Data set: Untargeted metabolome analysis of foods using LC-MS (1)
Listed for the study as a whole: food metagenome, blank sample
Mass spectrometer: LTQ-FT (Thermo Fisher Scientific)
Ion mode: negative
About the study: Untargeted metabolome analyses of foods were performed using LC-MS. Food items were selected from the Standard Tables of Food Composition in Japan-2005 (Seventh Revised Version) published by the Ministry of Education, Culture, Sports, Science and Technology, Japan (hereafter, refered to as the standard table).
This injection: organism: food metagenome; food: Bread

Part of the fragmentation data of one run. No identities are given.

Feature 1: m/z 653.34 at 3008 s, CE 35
```text
221.11 203,
293.30 696,
311.23 498,
329.26 599,
473.42 717,
491.44 717,
535.23 84,
553.43 284,
635.46 999,
636.44 77
```

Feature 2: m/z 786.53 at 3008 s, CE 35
```text
279.30 33,
281.25 37,
283.38 61,
415.21 40,
417.17 62,
419.34 109,
437.40 27,
699.49 999
```

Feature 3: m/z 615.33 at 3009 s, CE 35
```text
483.32 49,
484.16 62,
554.42 812,
555.33 999,
556.03 37
```

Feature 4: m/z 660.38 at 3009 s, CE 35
```text
580.46 999,
624.21 313,
642.18 27
```

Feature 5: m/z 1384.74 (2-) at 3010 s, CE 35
```text
1259.79 76,
1281.64 462,
1295.59 135,
1302.68 70,
1303.63 484,
1317.58 999,
1318.26 107,
1339.52 637,
1353.65 84,
1362.64 177
```

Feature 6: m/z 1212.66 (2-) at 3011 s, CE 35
```text
1010.60 272,
1050.60 646,
1122.41 999,
1168.57 308,
1177.36 348,
1194.88 474,
1197.42 386,
1198.08 326,
1976.93 364,
1990.58 241
```

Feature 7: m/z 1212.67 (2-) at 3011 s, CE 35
```text
829.40 436,
842.56 320,
1050.34 434,
1157.64 182,
1168.67 393,
1173.04 321,
1183.70 225,
1190.37 307,
1194.56 999,
1196.82 216
```

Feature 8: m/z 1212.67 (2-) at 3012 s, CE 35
```text
893.28 196,
1051.34 469,
1123.18 498,
1140.61 335,
1153.60 451,
1163.05 174,
1182.45 229,
1195.45 245,
1197.98 314,
1980.08 999
```

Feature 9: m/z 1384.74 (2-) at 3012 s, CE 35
```text
1259.63 172,
1281.67 494,
1295.68 153,
1303.58 380,
1317.65 999,
1323.53 157,
1332.56 82,
1339.53 575,
1345.72 86,
1362.64 125
```

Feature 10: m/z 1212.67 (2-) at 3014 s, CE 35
```text
868.25 141,
1050.46 999,
1122.93 168,
1152.78 132,
1171.51 171,
1194.27 150,
1195.54 416,
1197.70 125,
1341.76 142,
1944.30 139
```

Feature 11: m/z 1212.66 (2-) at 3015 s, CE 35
```text
1051.53 815,
1159.38 999,
1180.60 433,
1188.38 720,
1194.96 602,
1195.60 508,
1198.19 731,
1981.21 516,
1991.17 462,
1994.36 430
```

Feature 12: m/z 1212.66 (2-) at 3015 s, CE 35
```text
932.32 22,
1122.51 22,
1168.51 55,
1194.61 29,
1196.90 35,
1959.43 999
```

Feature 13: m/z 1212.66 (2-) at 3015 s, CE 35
```text
1029.17 160,
1051.49 999,
1057.77 252,
1082.29 204,
1123.45 235,
1130.40 118,
1153.35 310,
1169.26 498,
1197.96 135,
1448.75 234
```

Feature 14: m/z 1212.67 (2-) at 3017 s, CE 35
```text
1050.47 999,
1073.67 142,
1092.22 159,
1122.61 135,
1132.10 259,
1150.66 240,
1172.78 117,
1194.55 211,
1468.26 328,
1942.24 177
```

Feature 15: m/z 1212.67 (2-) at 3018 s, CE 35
```text
715.03 287,
952.83 535,
1050.55 651,
1122.58 329,
1137.17 293,
1168.36 579,
1180.18 393,
1182.50 787,
1188.31 398,
1194.48 999
```

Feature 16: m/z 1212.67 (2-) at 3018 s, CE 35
```text
952.08 512,
964.33 235,
1051.43 999,
1053.46 289,
1123.16 645,
1135.55 356,
1168.18 489,
1191.69 254,
1193.95 249,
1605.27 199
```

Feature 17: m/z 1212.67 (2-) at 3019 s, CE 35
```text
817.27 371,
1050.95 469,
1051.66 314,
1123.46 345,
1125.51 345,
1155.84 506,
1169.33 999,
1195.93 235,
1215.19 299,
1994.91 415
```

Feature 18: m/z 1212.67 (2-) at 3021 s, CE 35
```text
840.09 366,
885.44 610,
901.03 470,
1051.35 999,
1051.96 433,
1123.66 404,
1134.12 472,
1169.10 711,
1191.61 614,
1195.24 885
```

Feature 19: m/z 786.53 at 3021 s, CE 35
```text
281.44 32,
283.38 66,
284.29 29,
418.09 82,
419.23 99,
420.33 53,
699.63 123,
700.47 999,
701.54 370,
744.29 85
```

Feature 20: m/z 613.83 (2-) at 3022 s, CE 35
```text
288.21 32,
465.50 32,
483.42 50,
552.17 24,
554.43 999,
567.71 30,
568.41 50,
576.54 21
```

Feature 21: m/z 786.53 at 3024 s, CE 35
```text
279.32 23,
281.34 22,
283.33 37,
417.26 92,
418.27 42,
419.34 106,
420.29 58,
435.59 30,
699.47 999,
700.55 553
```

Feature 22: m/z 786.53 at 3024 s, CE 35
```text
281.26 35,
418.40 76,
419.76 73,
421.28 32,
632.24 28,
699.70 149,
700.43 999,
701.54 422,
744.31 30,
766.84 34
```

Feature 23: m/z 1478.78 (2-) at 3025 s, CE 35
```text
1353.93 56,
1376.17 593,
1390.10 121,
1397.23 44,
1398.20 353,
1412.19 999,
1418.28 84,
1427.10 100,
1434.06 593,
1457.05 280
```

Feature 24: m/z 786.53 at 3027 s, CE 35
```text
281.42 45,
282.53 38,
283.31 61,
415.25 53,
417.43 94,
419.17 164,
420.15 45,
437.36 52,
699.44 999,
700.46 802
```

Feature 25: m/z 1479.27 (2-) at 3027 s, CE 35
```text
1375.58 311,
1389.74 77,
1397.63 371,
1402.67 45,
1411.68 999,
1417.55 78,
1426.64 99,
1433.64 704,
1439.66 48,
1456.60 173
```

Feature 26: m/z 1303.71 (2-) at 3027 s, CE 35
```text
1259.82 308,
1281.77 999
```

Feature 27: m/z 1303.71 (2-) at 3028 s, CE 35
```text
1259.97 275,
1260.72 39,
1281.29 27,
1281.99 999
```

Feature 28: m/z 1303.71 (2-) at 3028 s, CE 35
```text
1259.60 330,
1281.70 999
```

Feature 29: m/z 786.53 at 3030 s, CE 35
```text
279.32 28,
281.40 31,
283.34 62,
417.35 54,
419.26 97,
699.40 999
```

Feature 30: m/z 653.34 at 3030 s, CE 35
```text
221.05 80,
293.36 280,
311.25 217,
329.28 578,
473.31 852,
491.32 999,
492.38 83,
593.30 72,
635.35 727,
636.45 97
```

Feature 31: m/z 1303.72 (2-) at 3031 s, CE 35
```text
1259.77 299,
1281.74 999
```

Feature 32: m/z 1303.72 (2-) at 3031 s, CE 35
```text
1260.03 310,
1281.35 64,
1282.03 999
```

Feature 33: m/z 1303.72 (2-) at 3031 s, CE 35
```text
1259.55 339,
1281.56 999
```

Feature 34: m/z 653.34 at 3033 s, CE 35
```text
221.01 74,
293.28 361,
311.34 204,
329.34 382,
473.31 838,
474.30 37,
491.35 999,
492.36 40,
635.41 717,
636.41 48
```

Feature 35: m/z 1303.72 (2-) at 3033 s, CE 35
```text
1259.81 334,
1281.71 999,
1996.85 24
```

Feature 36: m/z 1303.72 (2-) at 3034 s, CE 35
```text
1259.56 91,
1260.28 291,
1281.55 460,
1282.17 999
```

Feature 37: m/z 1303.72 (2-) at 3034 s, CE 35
```text
1259.59 314,
1281.55 999
```

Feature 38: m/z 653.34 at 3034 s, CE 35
```text
293.23 370,
311.29 236,
329.29 440,
330.30 131,
473.38 783,
474.37 332,
491.35 999,
492.47 370,
635.41 738,
636.39 357
```

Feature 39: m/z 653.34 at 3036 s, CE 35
```text
221.08 90,
229.12 31,
293.23 369,
311.27 239,
329.33 466,
473.33 847,
474.34 51,
491.35 999,
635.37 667,
636.42 57
```

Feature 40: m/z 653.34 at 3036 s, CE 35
```text
293.26 414,
311.21 279,
329.34 437,
330.37 135,
473.32 970,
474.42 392,
491.36 999,
492.44 410,
635.40 799,
636.48 440
```

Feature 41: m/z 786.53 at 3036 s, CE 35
```text
281.33 46,
283.37 38,
415.25 53,
417.22 80,
419.34 119,
437.23 30,
699.47 999
```

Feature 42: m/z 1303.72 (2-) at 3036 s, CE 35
```text
1260.09 191,
1260.70 94,
1282.24 999
```

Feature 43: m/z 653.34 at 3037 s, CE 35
```text
293.24 313,
294.34 303,
330.36 329,
474.39 999,
475.43 443,
491.35 311,
492.33 861,
493.37 515,
636.39 696,
637.43 467
```

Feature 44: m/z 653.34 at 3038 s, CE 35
```text
293.34 400,
311.26 270,
329.29 475,
330.29 202,
473.33 937,
474.40 413,
491.36 999,
492.36 532,
635.38 749,
636.47 400
```

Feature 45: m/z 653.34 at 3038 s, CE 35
```text
294.23 316,
330.34 295,
473.37 375,
474.35 815,
475.44 276,
491.38 260,
492.34 948,
493.34 344,
636.35 999,
637.47 407
```

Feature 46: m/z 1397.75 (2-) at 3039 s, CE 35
```text
1353.66 369,
1354.38 46,
1375.60 999
```

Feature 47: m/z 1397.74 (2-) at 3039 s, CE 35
```text
1354.16 465,
1376.10 999
```

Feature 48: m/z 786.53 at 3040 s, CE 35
```text
281.31 40,
283.38 65,
415.20 36,
417.19 59,
419.35 116,
437.34 42,
699.42 999,
764.09 25
```

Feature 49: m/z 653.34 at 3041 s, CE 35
```text
294.27 322,
330.29 425,
473.33 275,
474.33 977,
475.35 381,
491.41 322,
492.33 984,
493.41 363,
636.38 999,
637.43 391
```

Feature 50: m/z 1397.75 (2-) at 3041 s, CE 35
```text
1353.75 531,
1375.76 999
```

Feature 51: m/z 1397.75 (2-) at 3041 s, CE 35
```text
1354.14 482,
1376.06 999,
1376.77 30
```

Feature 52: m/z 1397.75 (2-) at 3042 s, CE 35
```text
1289.69 27,
1311.67 21,
1353.63 486,
1366.65 28,
1375.54 999
```

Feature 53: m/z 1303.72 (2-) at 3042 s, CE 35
```text
1260.34 280,
1282.26 999
```

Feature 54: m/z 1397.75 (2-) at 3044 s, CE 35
```text
1344.71 22,
1353.77 422,
1375.69 999
```

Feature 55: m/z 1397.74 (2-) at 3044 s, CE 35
```text
1354.13 432,
1376.04 999,
1376.76 32
```

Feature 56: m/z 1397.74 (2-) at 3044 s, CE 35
```text
1353.68 448,
1366.75 31,
1375.51 999
```

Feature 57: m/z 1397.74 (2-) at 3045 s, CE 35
```text
1354.54 456,
1376.49 999,
1969.02 30
```

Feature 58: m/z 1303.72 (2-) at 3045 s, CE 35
```text
1260.58 266,
1282.55 999,
1283.27 32
```

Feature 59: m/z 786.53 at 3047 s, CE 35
```text
279.41 40,
281.40 44,
283.41 53,
415.29 46,
417.28 108,
418.21 34,
419.22 98,
420.25 28,
699.43 999,
700.49 652
```

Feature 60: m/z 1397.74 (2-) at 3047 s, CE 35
```text
1353.64 547,
1375.66 999
```

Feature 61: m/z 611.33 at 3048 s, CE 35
```text
241.30 101,
285.05 154,
298.32 260,
438.06 103,
490.33 278,
498.48 185,
515.31 321,
551.38 999,
565.11 677,
593.37 294
```

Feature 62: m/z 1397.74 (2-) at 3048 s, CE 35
```text
1354.61 463,
1376.68 999
```

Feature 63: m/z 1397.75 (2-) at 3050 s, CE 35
```text
1354.55 466,
1376.62 999,
1963.52 27
```

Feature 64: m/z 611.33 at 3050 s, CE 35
```text
415.24 160,
473.39 209,
510.42 167,
550.60 223,
551.37 999,
565.09 676,
575.52 220,
587.47 146,
593.03 265,
593.65 210
```

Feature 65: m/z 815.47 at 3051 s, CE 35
```text
454.40 512,
543.36 82,
601.49 122,
640.52 43,
727.56 110,
757.52 62,
771.49 999,
772.38 139,
797.36 172,
800.03 52
```

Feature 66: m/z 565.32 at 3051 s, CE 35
```text
178.92 26,
253.09 553,
327.36 28,
329.29 999,
439.02 22,
473.46 27,
519.04 63,
547.19 86,
548.72 41,
555.39 48
```

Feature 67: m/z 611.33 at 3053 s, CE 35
```text
261.19 292,
355.38 523,
443.62 297,
449.33 711,
487.43 257,
515.57 289,
551.40 977,
565.16 999,
567.52 633,
593.62 660
```

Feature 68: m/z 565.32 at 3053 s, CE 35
```text
253.18 847,
327.64 45,
329.28 999,
439.43 44,
469.24 36,
473.45 103,
505.34 41,
519.14 249,
520.02 34,
521.31 32
```

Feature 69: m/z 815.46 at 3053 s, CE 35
```text
454.45 771,
543.40 105,
640.41 107,
727.65 114,
770.72 81,
771.55 999,
772.65 60,
794.23 87,
797.39 90,
798.46 53
```

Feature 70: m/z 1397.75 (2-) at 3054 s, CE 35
```text
1355.08 369,
1377.10 999
```

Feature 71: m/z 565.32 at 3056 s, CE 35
```text
253.13 999,
301.18 46,
329.37 896,
403.08 48,
452.37 62,
489.45 41,
505.46 65,
522.35 45,
527.25 42,
547.37 210
```

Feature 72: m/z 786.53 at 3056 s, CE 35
```text
281.52 52,
283.41 50,
417.48 32,
418.25 67,
419.36 75,
420.39 86,
438.41 41,
699.58 168,
700.49 999,
701.48 360
```

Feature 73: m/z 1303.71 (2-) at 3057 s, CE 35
```text
1259.98 304,
1281.79 999
```

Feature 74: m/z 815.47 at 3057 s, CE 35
```text
454.41 829,
590.90 61,
640.90 84,
642.75 68,
653.39 65,
727.36 275,
771.48 999,
772.50 61,
788.95 100,
797.65 196
```

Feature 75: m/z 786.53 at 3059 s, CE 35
```text
279.28 34,
281.32 50,
283.40 45,
417.27 62,
419.40 101,
437.24 35,
698.97 108,
699.57 999,
768.35 26
```

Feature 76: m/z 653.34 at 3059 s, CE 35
```text
221.07 62,
293.28 365,
311.36 167,
329.27 524,
330.46 68,
473.31 829,
491.40 999,
630.98 65,
635.29 713,
636.48 162
```

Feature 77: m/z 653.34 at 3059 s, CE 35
```text
294.18 198,
329.41 388,
330.37 200,
473.42 432,
474.33 999,
491.34 663,
492.37 659,
618.23 235,
635.68 269,
636.51 395
```

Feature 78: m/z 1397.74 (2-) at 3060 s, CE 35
```text
1354.75 361,
1376.75 999
```

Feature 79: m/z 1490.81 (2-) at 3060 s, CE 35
```text
1447.07 406,
1469.12 999,
1983.19 71
```

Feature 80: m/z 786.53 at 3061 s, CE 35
```text
281.18 28,
283.37 70,
415.30 41,
417.31 67,
419.28 108,
699.51 999
```

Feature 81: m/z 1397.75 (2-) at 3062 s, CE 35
```text
1354.79 345,
1376.76 999
```

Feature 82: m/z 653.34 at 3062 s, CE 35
```text
221.13 160,
253.18 78,
293.40 300,
311.33 169,
329.33 659,
473.41 599,
491.28 999,
492.46 137,
593.40 81,
635.48 954
```

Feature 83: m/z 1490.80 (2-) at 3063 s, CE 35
```text
1437.71 20,
1446.67 443,
1468.66 999
```

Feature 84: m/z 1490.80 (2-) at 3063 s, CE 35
```text
1446.96 405,
1468.92 999
```

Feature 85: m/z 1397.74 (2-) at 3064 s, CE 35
```text
1353.68 381,
1375.52 999,
1376.14 43
```

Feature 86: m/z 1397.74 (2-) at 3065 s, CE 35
```text
1354.11 373,
1376.04 999,
1376.68 26
```

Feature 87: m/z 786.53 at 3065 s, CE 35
```text
281.38 36,
283.31 47,
415.28 26,
417.27 37,
419.33 110,
437.38 37,
699.42 999
```

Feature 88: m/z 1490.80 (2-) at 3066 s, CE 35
```text
1447.08 393,
1469.10 999
```

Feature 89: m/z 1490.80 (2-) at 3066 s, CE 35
```text
1446.68 420,
1468.73 999
```

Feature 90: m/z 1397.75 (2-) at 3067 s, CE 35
```text
1353.72 381,
1375.66 999
```

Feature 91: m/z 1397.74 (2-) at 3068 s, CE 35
```text
1354.12 348,
1376.07 999
```

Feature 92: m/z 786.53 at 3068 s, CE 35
```text
281.37 32,
283.27 82,
415.20 58,
417.32 90,
419.41 160,
420.33 35,
435.37 40,
437.30 43,
699.42 999,
700.53 768
```

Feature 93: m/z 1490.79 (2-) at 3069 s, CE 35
```text
1446.71 421,
1468.65 999,
1994.43 227
```

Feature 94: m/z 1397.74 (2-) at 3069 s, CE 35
```text
1353.61 449,
1375.53 999
```

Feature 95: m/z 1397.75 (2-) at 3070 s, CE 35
```text
1353.68 360,
1375.62 999
```

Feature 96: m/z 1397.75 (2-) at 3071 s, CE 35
```text
1354.03 371,
1375.97 999,
1376.88 23
```

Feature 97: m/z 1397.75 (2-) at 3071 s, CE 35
```text
1353.71 424,
1375.60 999,
1376.41 37
```

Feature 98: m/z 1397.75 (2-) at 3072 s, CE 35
```text
1354.58 367,
1376.57 999
```

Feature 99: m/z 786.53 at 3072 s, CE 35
```text
281.27 31,
283.23 67,
415.26 49,
417.25 48,
419.40 113,
420.42 48,
437.41 46,
699.46 999,
700.47 607
```

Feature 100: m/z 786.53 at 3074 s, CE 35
```text
281.37 34,
283.39 70,
417.24 98,
418.22 35,
419.30 146,
420.28 27,
437.35 45,
699.46 999,
700.53 725,
768.88 31
```

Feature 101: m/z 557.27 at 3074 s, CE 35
```text
211.20 22,
229.21 46,
329.28 999,
330.35 26,
465.28 145
```

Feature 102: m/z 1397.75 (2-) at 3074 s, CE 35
```text
1153.62 33,
1328.39 20,
1353.58 420,
1375.63 999,
1377.32 22,
1720.29 21,
1977.94 27
```

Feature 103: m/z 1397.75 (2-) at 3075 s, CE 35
```text
1354.59 379,
1376.51 999,
1377.19 38
```

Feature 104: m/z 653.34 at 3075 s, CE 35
```text
293.39 103,
329.35 519,
401.39 127,
413.19 129,
473.35 370,
478.98 97,
491.34 999,
593.23 286,
635.45 361,
636.30 114
```

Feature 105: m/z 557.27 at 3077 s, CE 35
```text
229.25 39,
329.30 999,
330.40 21,
465.30 126,
483.22 50,
537.86 26,
539.02 39
```

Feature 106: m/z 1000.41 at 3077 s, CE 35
```text
810.50 34,
824.31 132,
837.48 57,
854.88 140,
855.52 398,
867.42 51,
885.41 999,
952.50 139,
970.35 763,
982.28 282
```

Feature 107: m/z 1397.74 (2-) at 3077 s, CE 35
```text
1354.58 362,
1355.21 29,
1376.65 999
```

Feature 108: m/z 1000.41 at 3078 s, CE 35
```text
825.47 104,
855.24 150,
856.46 641,
868.06 67,
885.40 184,
886.43 999,
953.36 95,
970.51 111,
971.32 688,
983.48 523
```

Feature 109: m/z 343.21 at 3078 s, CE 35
```text
171.09 962,
197.09 85,
211.17 118,
229.16 221,
245.37 142,
285.15 156,
289.30 407,
299.22 287,
307.37 281,
325.25 999
```

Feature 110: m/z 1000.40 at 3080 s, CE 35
```text
824.35 86,
837.51 49,
854.88 93,
855.50 411,
867.42 69,
885.32 999,
952.38 146,
970.45 697,
982.29 307,
983.31 36
```

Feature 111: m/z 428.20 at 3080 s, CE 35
```text
368.23 999
```

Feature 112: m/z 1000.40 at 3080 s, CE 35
```text
825.23 138,
826.36 50,
855.38 109,
856.47 618,
885.28 149,
886.36 999,
953.32 178,
970.64 187,
971.37 809,
983.33 466
```

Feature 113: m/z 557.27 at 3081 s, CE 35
```text
211.33 27,
329.25 999,
330.24 22,
465.36 246,
483.40 32,
521.21 31
```

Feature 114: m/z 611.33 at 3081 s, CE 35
```text
384.09 98,
413.25 154,
515.19 181,
551.46 999,
564.50 143,
565.31 547,
566.48 168,
575.41 253,
592.55 80,
601.31 81
```

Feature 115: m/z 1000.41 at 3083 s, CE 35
```text
824.26 108,
825.30 30,
837.54 48,
854.20 42,
855.42 575,
867.32 66,
885.34 999,
952.35 165,
970.35 789,
982.35 341
```

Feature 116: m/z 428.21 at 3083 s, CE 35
```text
368.17 999
```

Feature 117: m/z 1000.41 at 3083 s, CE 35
```text
825.48 72,
855.42 228,
856.46 512,
885.38 285,
886.37 999,
953.13 182,
970.35 161,
971.45 621,
982.27 68,
983.34 325
```

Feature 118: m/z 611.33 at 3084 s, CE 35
```text
395.08 76,
423.26 93,
473.27 72,
550.41 369,
551.22 347,
565.19 999,
567.35 145,
575.29 215,
576.16 111,
592.20 74
```
